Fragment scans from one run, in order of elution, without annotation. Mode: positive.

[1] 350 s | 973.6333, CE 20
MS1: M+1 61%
Strong, 30-100%: 496.3407
Medium, 5-30%: 973.6255 524.3704 523.3597 522.3544 521.3450 520.3409 497.3428 494.3243
Weak, 0-5%: 525.3792 512.3343 498.3464

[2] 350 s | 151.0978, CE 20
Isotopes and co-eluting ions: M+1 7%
Strong, 30-100%: 136.0754

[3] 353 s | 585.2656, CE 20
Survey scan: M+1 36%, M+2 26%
Strong, 30-100%: 585.2718 357.2806
Medium, 5-30%: 583.2610 569.3293 533.3160 373.2758 358.2831 355.2681 299.1404

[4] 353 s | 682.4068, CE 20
Strong, 30-100%: 682.3967 663.4558 333.1058 167.0563 133.0852 89.0599

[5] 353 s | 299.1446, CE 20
Strong, 30-100%: 255.1113

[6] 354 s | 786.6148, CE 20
Strong, 30-100%: 784.5856 184.0722
Medium, 5-30%: 783.5702 185.0756 133.0855 89.0595

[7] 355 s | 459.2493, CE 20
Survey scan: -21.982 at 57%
Strong, 30-100%: 301.1186

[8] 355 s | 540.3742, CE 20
Strong, 30-100%: 540.3673 184.0724 104.1074
Medium, 5-30%: 538.3514

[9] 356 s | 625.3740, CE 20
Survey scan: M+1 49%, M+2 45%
Strong, 30-100%: 414.3016
Medium, 5-30%: 432.3130 416.3193 415.3035 399.3284

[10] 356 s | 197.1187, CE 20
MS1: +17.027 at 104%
Strong, 30-100%: 171.0876 156.0639

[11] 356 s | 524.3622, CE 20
Strong, 30-100%: 522.3555 184.0727 104.1072
Medium, 5-30%: 185.0761 105.1107
Weak, 0-5%: 521.3451 506.3600 504.3461 186.0764 86.0967

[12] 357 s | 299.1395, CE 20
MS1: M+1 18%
Strong, 30-100%: 299.1383 255.1124

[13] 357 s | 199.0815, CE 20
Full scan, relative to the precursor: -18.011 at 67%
Strong, 30-100%: 171.0868 156.0636

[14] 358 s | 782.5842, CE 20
Strong, 30-100%: 184.0724
Medium, 5-30%: 780.5494 496.3431 133.0856 89.0596

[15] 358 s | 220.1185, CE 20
Strong, 30-100%: 90.0552

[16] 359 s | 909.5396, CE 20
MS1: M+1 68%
Strong, 30-100%: 496.3402
Medium, 5-30%: 794.4680 498.3441 497.3432
Weak, 0-5%: 795.4752

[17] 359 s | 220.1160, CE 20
Strong, 30-100%: 90.0548

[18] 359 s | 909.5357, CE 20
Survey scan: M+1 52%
Strong, 30-100%: 496.3410
Medium, 5-30%: 795.4744 794.4780 498.3500 497.3442

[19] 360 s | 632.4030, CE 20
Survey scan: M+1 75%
Strong, 30-100%: 616.3774 615.3768 597.3733 579.3547 520.3427 414.2972 403.3212 386.3145 385.3108

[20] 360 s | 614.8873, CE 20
Strong, 30-100%: 403.3216 385.3090 204.0866

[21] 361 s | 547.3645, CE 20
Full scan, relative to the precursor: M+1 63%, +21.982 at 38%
Strong, 30-100%: 547.3602 545.3423 544.3426 184.0731 104.1077
Medium, 5-30%: 185.0766 105.1110

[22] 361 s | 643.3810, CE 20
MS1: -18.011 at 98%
Strong, 30-100%: 627.3580 626.3519 453.3544 450.3220 433.3218 432.3090 417.3365 415.3195 399.3253 184.0726
Medium, 5-30%: 643.3805

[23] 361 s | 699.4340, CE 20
Strong, 30-100%: 184.0724
Medium, 5-30%: 697.4290
Weak, 0-5%: 89.0600

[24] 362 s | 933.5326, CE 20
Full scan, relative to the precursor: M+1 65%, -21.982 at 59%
Strong, 30-100%: 524.3718 522.3557 521.3451 520.3401 496.3406
Medium, 5-30%: 818.4643 523.3597 497.3423

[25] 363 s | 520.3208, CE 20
Strong, 30-100%: 184.0728 104.1072
Weak, 0-5%: 504.3451 502.3306 185.0759 105.1107 86.0964

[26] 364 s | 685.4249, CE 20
Strong, 30-100%: 685.4276 683.4142 184.0728 89.0605

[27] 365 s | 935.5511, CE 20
Strong, 30-100%: 524.3713 522.3546 521.3471 520.3408
Medium, 5-30%: 818.4690 525.3727 523.3575 497.3467 496.3432 475.1729

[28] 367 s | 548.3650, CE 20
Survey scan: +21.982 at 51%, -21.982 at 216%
Strong, 30-100%: 548.3718 546.3558 184.0730 104.1076
Medium, 5-30%: 545.3432 528.3480

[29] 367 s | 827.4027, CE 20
Strong, 30-100%: 810.5079 524.3699 496.3368 300.1431 299.1377

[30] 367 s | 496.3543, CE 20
Strong, 30-100%: 184.0726 104.1072
Medium, 5-30%: 478.3307 185.0762
Weak, 0-5%: 494.3239 105.1105 86.0964

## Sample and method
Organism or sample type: Homo sapiens
MS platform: Bruker Impact II QqTOF
Clinical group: compensated NAFLD-related cirrhosis
Method: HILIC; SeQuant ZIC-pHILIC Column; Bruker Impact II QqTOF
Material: serum
Run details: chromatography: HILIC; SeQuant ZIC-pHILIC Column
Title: Cirrhosis-related metabolomics study
